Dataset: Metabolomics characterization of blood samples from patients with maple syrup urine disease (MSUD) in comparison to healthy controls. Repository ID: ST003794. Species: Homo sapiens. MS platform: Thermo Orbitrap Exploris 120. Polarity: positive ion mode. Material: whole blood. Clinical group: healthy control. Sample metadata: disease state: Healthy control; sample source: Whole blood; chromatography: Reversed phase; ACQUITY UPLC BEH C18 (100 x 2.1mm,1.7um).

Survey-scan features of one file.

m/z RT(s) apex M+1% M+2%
143.0816 45 2.4e5 - -
293.0746 45 1.5e5 - -
304.9222 45 1.1e5 - -
120.9810 45 1.1e5 - -
229.1183 45 5.7e5 11 -
119.0857 45 5.5e5 - -
102.9705 45 3.1e5 - -
307.1134 45 2.2e5 - -
419.1343 45 1.5e5 - -
163.9650 45 1.5e5 - -
293.1241 45 1.4e5 - -
434.1230 45 1.2e5 - -
84.9598 46 3.2e5 - -
367.9914 46 2.7e5 - -
174.0873 46 2.1e5 - -
170.0964 46 1.9e5 - -
187.0713 46 1.6e5 - -
611.9689 46 1.5e5 - -
432.0568 46 1.5e5 - -
245.1133 46 1.3e5 - -
136.0619 46 3.3e5 - -
152.0567 46 1.8e5 - -
248.1128 46 3.3e5 - -
293.1214 46 1.5e5 - -
91.0575 46 1.5e5 - -
293.1275 46 1.3e5 - -
293.0634 46 1.2e5 - -
277.1031 46 3.1e5 14 -
95.0163 46 2.0e5 - -
337.8887 46 1.2e5 - -
238.6085 46 1.1e5 - -
119.0857 47 4.9e5 - -
474.1039 47 2.6e5 - -
101.0600 47 2.1e5 - -
105.0035 47 1.7e5 - -
177.9563 47 1.6e5 - -
79.0212 47 1.5e5 - -
192.0325 47 6.0e5 - -
224.0683 47 1.6e5 - -
276.1189 47 2.7e5 - -
288.9489 47 2.5e5 - -
454.8161 47 1.3e5 - -
167.0926 47 1.2e5 - -
148.9758 47 2.7e5 - -
394.0913 47 2.1e5 - -
338.0651 47 1.6e5 - -
499.0655 47 1.6e5 - -
362.9853 47 1.4e5 - -
463.0885 48 1.2e6 18 -
384.0455 48 9.0e5 8 -
520.3119 48 5.7e5 32 -
260.1493 48 2.1e5 - -
409.1816 48 1.6e5 - -
482.8111 48 1.5e5 - -
378.1152 48 1.2e5 - -
201.1234 48 1.2e5 - -
146.1176 48 5.5e5 - -
458.0823 48 4.4e5 - -
581.1874 48 4.3e5 30 -
140.0683 48 3.0e5 - -
580.1679 48 2.9e5 - -
191.0485 48 2.8e5 - -
173.0669 48 2.7e5 - -
296.0850 48 2.2e5 - -
145.0608 48 1.8e5 - -
130.9653 48 1.5e5 - -
128.0194 48 1.3e5 - -
140.9958 48 1.1e5 - -
684.1415 48 1.0e5 - -
298.1318 48 7.9e5 14 -
162.0761 48 6.4e5 - -
200.1281 48 5.6e5 15 -
216.1230 48 5.0e5 - -
290.1350 48 1.9e5 - -
377.1000 48 1.7e5 - -
231.1703 48 1.7e5 - -
105.0035 48 1.6e5 - -
163.0424 48 1.5e5 - -
76.0393 48 1.3e5 - -
235.1653 48 1.2e5 - -
181.0529 49 8.2e5 - -
320.1451 49 3.6e5 - -
146.0924 49 2.8e5 - -
542.0687 49 2.6e5 - -
640.1617 49 2.3e5 - -
283.2631 49 2.1e5 - -
231.0975 49 1.8e5 - -
284.1703 49 1.7e5 - -
386.0265 49 1.4e5 - -
163.9402 49 1.2e5 - -
135.9454 49 1.1e5 - -
260.1241 49 1.4e6 10 -
157.0971 49 1.3e6 - -
233.1132 49 8.9e5 - -
190.1073 49 3.9e5 - -
363.5395 49 3.4e5 - -
370.0522 49 2.7e5 - -
695.1342 49 2.2e5 - -
433.0068 49 1.8e5 - -
533.1486 49 1.8e5 - -
